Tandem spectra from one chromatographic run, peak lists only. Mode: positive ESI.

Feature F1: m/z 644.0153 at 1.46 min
++++ 60-100% at m/z 244.1624	415.2035	457.1967	580.3025.
+++ 25-60% at m/z 175.1165	203.1053	227.1182	244.1269	486.2299	487.2066	488.1986	517.2080	523.7056	642.3107.

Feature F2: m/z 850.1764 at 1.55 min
++++ 60-100% at m/z 229.1548.
++ 5-25% at m/z 86.0963	230.1579	231.1704	622.0284.

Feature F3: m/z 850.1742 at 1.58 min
++++ 60-100% at m/z 229.1548.
++ 5-25% at m/z 86.0960	230.1584	231.1707	622.0342.

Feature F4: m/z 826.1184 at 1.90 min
++++ 60-100% at m/z 622.0289.
+++ 25-60% at m/z 188.0711.
++ 5-25% at m/z 205.0971	623.0302.
+ 0-5% at m/z 146.0609	189.0715.

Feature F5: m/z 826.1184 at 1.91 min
++++ 60-100% at m/z 622.0290.
+++ 25-60% at m/z 188.0714.
++ 5-25% at m/z 205.0988	623.0298.
+ 0-5% at m/z 189.0742.

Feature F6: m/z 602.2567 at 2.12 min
++++ 60-100% at m/z 244.1302.
+++ 25-60% at m/z 414.2005.
++ 5-25% at m/z 110.0712	127.0876	155.0795	203.1059	229.1590	245.0758	258.1069	380.1945	415.1940	524.8317	600.2719	600.3143.

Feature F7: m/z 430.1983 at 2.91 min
++++ 60-100% at m/z 380.6612.
+++ 25-60% at m/z 381.1656	430.1946.
++ 5-25% at m/z 84.0419	86.0965	227.1052	270.1307	287.1621	310.1557	316.1467	330.1347	381.6629	382.6629	423.1877.

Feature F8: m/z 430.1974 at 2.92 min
++++ 60-100% at m/z 380.6634.
+++ 25-60% at m/z 310.1615	381.1643	430.1979.
++ 5-25% at m/z 84.0441	185.1678	287.1646	310.6615	316.1393	317.1401	330.1404	358.1656	381.6591	423.1910.

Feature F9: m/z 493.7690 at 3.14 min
++++ 60-100% at m/z 116.0718	136.0777	155.0820	217.1351	263.1402	337.2243.
+++ 25-60% at m/z 235.1444	245.1274	246.1301	252.1307	365.2127	399.2061	400.2058.
++ 5-25% at m/z 183.1502.

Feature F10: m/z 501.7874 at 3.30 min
++++ 60-100% at m/z 229.1563.
+++ 25-60% at m/z 136.0746	213.1585	230.1644	245.1239	383.2318.
++ 5-25% at m/z 86.0941	137.0735	158.9707	163.0617	185.1649	233.1348	268.1638	338.1190.

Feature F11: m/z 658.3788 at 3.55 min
++++ 60-100% at m/z 245.1177.
+++ 25-60% at m/z 583.3222.
++ 5-25% at m/z 121.0831	126.0547	129.1041	130.0502	242.1565	342.1772	343.1808	367.2142	455.2636	486.2787	584.3251	650.3823.

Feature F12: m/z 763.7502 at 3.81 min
++++ 60-100% at m/z 344.1787.
+++ 25-60% at m/z 120.0804	227.1017	310.1413	381.2145	409.2117	455.2711	508.2777	509.2711.
++ 5-25% at m/z 201.1283	283.1388	342.1781	592.3257	682.3957.

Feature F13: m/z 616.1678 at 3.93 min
++++ 60-100% at m/z 540.0102.
+++ 25-60% at m/z 84.0439	331.9485	371.9715	383.1699	393.9695	415.9831	477.9891	504.6008	558.0200	616.1703.
++ 5-25% at m/z 384.2660	557.1461	557.1881.

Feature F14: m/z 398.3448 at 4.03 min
++++ 60-100% at m/z 398.3417.
++ 5-25% at m/z 84.0785	90.9753	102.0582	170.1138	177.0070	196.8979	197.0074	220.8494	249.0895	275.0573	329.1704	353.9655	356.8563.

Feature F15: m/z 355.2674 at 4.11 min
++++ 60-100% at m/z 233.1891.
++ 5-25% at m/z 130.0816	215.1741	217.1559	230.9957	232.2760	234.1911	252.1906	253.0791	255.1904	271.0879	290.2067	314.1371	353.2373.

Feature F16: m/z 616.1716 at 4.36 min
++++ 60-100% at m/z 540.0069	557.1689	616.1780.
+++ 25-60% at m/z 86.0583	123.1485	197.1279	238.9370	253.0727	314.2282	354.2049	393.9699	476.0012	542.8223	558.0199.

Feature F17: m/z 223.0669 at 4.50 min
++++ 60-100% at m/z 207.0315.
+++ 25-60% at m/z 118.9846	158.9757	191.0043	208.0318	209.0088.
++ 5-25% at m/z 81.0430	107.0482	162.9773	165.0225	172.0363.

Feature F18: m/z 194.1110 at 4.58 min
++++ 60-100% at m/z 107.0483	135.0453.
++ 5-25% at m/z 98.0629	103.0564	132.9274	133.9419	181.0780.
+ 0-5% at m/z 107.9557	108.0403	116.9279.

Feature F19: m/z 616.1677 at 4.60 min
++++ 60-100% at m/z 218.9119	290.9194	309.9559	352.9728	415.9825	424.0337	540.0113	557.1578	558.1625.
+++ 25-60% at m/z 136.0689	393.9652	412.9037	468.2878	477.9761.

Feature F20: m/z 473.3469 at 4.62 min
++++ 60-100% at m/z 473.3489.
++ 5-25% at m/z 80.9488	84.9609	129.0520	129.1010	137.1344	189.0519	250.1825	263.9369	280.9315	355.7962	429.2619	431.2567	443.1756.

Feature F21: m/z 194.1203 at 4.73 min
++++ 60-100% at m/z 135.0435.
+++ 25-60% at m/z 107.0481.
++ 5-25% at m/z 136.0508	190.9678	194.1170.
+ 0-5% at m/z 105.0704	108.0513	118.9192	124.1105	137.0965	153.0696	156.9901	183.9097	187.0128.

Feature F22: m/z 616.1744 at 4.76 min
++++ 60-100% at m/z 475.9930	557.1645.
+++ 25-60% at m/z 80.9469	136.0731	191.0919	200.8922	329.9582	393.9700	455.9845	468.8164	477.9966	540.0070	558.1713	616.1790.

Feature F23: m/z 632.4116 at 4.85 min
++++ 60-100% at m/z 355.2629.
+++ 25-60% at m/z 356.2673	465.2530.
++ 5-25% at m/z 337.2541	357.2732	373.2739	374.2779	431.2787	447.2422	466.2565.
+ 0-5% at m/z 410.7603	432.2759	448.2447	483.2675.

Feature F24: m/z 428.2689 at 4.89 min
++++ 60-100% at m/z 355.2634.
+++ 25-60% at m/z 356.2673.
++ 5-25% at m/z 373.2718.
+ 0-5% at m/z 199.1475	213.1646	245.1531	259.1704.

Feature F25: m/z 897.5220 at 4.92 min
++++ 60-100% at m/z 489.2363.
+++ 25-60% at m/z 491.2356.
++ 5-25% at m/z 80.9480	431.2765	453.2622	490.2404	492.2328.
+ 0-5% at m/z 432.2853	454.2659	861.5516.

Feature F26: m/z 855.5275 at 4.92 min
++++ 60-100% at m/z 855.5284.
+++ 25-60% at m/z 447.2427	465.2502.
++ 5-25% at m/z 127.0880	129.1040	355.2609	356.2667	431.2850	432.2825	448.2520	453.2570	483.2610	537.1620	589.2251.

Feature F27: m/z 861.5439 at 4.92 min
++++ 60-100% at m/z 453.2585.
+++ 25-60% at m/z 454.2709.
++ 5-25% at m/z 217.1361	374.2808	417.2456	435.2567	663.6329	690.3455	692.4340	763.6753	857.5240	858.5332	859.5400	861.5397.

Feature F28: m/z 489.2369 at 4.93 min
++++ 60-100% at m/z 80.9476	431.2741	447.2441	465.2511.
+++ 25-60% at m/z 429.2298	432.2778	453.2572.
++ 5-25% at m/z 82.9447	337.2551	355.2658	430.2532	454.2561	466.2588	483.2672.

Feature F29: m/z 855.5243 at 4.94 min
++++ 60-100% at m/z 855.5318.
+++ 25-60% at m/z 447.2471	465.2489.
++ 5-25% at m/z 135.8442	217.1295	355.2708	423.2362	431.2719	432.2846	453.2614	466.2572	555.2253	589.2371	602.1775.

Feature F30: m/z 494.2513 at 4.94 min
++++ 60-100% at m/z 447.2390	465.2489.
+++ 25-60% at m/z 355.2659	429.2315	453.2596	466.2572.
++ 5-25% at m/z 411.2245	420.2244	431.2717	432.2869	448.2380	454.2585	465.4393	483.2742.

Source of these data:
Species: Clostridiales bacterium oral taxon 876
Instrument: maXis
This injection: method: polar C18 reverse phase, positive ESI, maXis Q-ToF; material: bacterial culture; medium: reinforced clostridial medium with bile salts; time: 72 h anaerobic incubation; extract: methanol; strain: Clostridiales sp. F0540
Title: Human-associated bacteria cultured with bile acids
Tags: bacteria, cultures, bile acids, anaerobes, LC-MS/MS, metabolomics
